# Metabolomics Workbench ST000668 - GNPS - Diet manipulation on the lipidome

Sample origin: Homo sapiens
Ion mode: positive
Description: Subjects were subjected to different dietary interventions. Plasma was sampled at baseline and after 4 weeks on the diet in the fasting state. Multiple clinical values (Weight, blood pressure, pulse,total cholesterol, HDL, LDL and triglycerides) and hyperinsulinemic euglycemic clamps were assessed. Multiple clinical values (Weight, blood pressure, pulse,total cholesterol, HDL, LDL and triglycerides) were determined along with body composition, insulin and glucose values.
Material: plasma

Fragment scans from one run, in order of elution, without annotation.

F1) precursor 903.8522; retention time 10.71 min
(900.9109,3)
(886.7865,10)
(868.7746,1)
(630.5472,2)
(629.5437,1)
(606.5463,13)
(605.5466,7)
(604.5315,100)
(603.5283,88)
(602.5964,1)
(602.5178,13)
(601.5142,7)
(578.5168,2)
(577.5125,1)
(339.2870,2)
(265.2508,2)

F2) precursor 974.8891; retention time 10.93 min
(904.8271,54)
(887.7998,2)
(631.5616,8)
(605.5472,100)
(603.5310,57)
(577.5156,7)
(265.2513,2)
(88.1124,6)

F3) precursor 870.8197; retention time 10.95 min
(870.8261,25)
(668.6321,9)
(583.5437,6)
(582.5392,10)
(581.5365,8)
(580.5340,2)
(371.3561,1)
(370.3530,1)
(369.3506,100)
(287.2722,2)
(273.2578,1)
(259.2403,2)
(257.2251,2)
(247.2395,1)
(243.2087,3)
(233.2251,2)
(229.1928,1)
(219.2095,1)
(215.1770,1)
(203.1795,1)
(189.1636,1)
(175.1474,2)
(161.1315,3)
(147.1166,2)

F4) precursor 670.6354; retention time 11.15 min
(670.6399,8)
(668.6316,20)
(371.3592,17)
(370.3552,27)
(369.3517,100)
(287.2731,1)
(273.2619,1)
(259.2404,2)
(257.2252,2)
(247.2408,1)
(243.2095,2)
(233.2250,1)
(219.2102,1)
(215.1783,1)
(175.1477,1)
(161.1319,2)
(147.1163,2)

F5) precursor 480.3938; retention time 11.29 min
(480.3947,39)
(463.3674,2)
(436.3390,57)
(436.2647,3)
(397.9895,1)
(397.3817,100)
(397.2967,9)
(397.2361,4)
(393.9818,2)
(393.2482,2)
(391.2806,33)
(339.2870,5)
(307.9961,2)
(301.2931,2)
(279.1582,11)
(257.2281,3)
(243.2125,2)
(215.1766,3)
(209.0794,5)
(191.0691,6)
(189.1583,2)
(175.1632,1)
(167.0327,10)
(161.1350,2)
(149.0226,35)
(90.1168,2)
(89.1155,17)
(88.1124,54)

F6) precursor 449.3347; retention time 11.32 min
(413.2668,73)
(411.9294,1)
(391.2816,26)
(301.1351,5)
(279.1746,4)
(279.1585,14)
(219.0862,2)
(219.0549,1)
(209.0789,9)
(207.0643,2)
(191.0683,8)
(189.0094,2)
(167.0337,13)
(149.0227,100)
(59.0626,15)

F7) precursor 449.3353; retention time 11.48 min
(449.3343,34)
(367.2441,1)
(367.1765,1)
(345.2513,1)
(279.1456,6)
(279.1076,5)
(277.1319,1)
(261.1280,1)
(237.0984,8)
(237.0642,6)
(219.2105,2)
(219.1708,13)
(219.1105,3)
(219.0893,11)
(219.0552,2)
(218.0682,1)
(217.0762,1)
(203.1406,3)
(200.9246,1)
(200.0514,2)
(195.0504,6)
(195.0165,6)
(177.0417,6)
(177.0046,2)
(176.0231,1)
(149.0233,1)
(102.1300,1)
(59.0622,100)

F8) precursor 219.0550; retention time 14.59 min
(219.0564,8)
(203.1397,14)
(200.9236,7)
(195.0763,2)
(195.0531,89)
(195.0162,57)
(177.0413,100)
(177.0053,17)
(176.0222,7)
(161.1366,2)
(159.0321,12)
(158.9939,8)
(158.0113,2)
(153.0051,6)
(134.9958,32)
(133.1007,6)
(132.1395,1)
(119.0850,3)
(118.0875,2)
(116.9859,32)
(98.9754,66)
(71.9521,5)
(56.9672,21)
(54.9872,2)

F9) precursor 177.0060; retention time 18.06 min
(158.9925,7)
(149.0247,65)
(136.0713,7)
(135.0213,55)
(134.9931,62)
(119.0872,81)
(118.0928,19)
(118.0813,13)
(116.9851,19)
(98.9757,100)
(71.9560,50)
(56.9665,62)

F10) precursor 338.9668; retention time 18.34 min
(338.9659,45)
(335.0308,25)
(296.9401,12)
(293.0024,10)
(292.9821,37)
(279.1089,23)
(279.0752,28)
(276.1920,11)
(274.9746,33)
(256.1617,13)
(256.1219,14)
(256.0909,13)
(237.0934,8)
(237.0613,48)
(237.0271,39)
(232.9972,18)
(219.0203,11)
(210.9593,9)
(198.9861,11)
(195.0505,12)
(195.0158,100)
(190.9494,12)
(177.0441,11)
(177.0058,32)
(158.9950,8)
(143.1504,7)
(127.0844,8)
(124.0910,10)
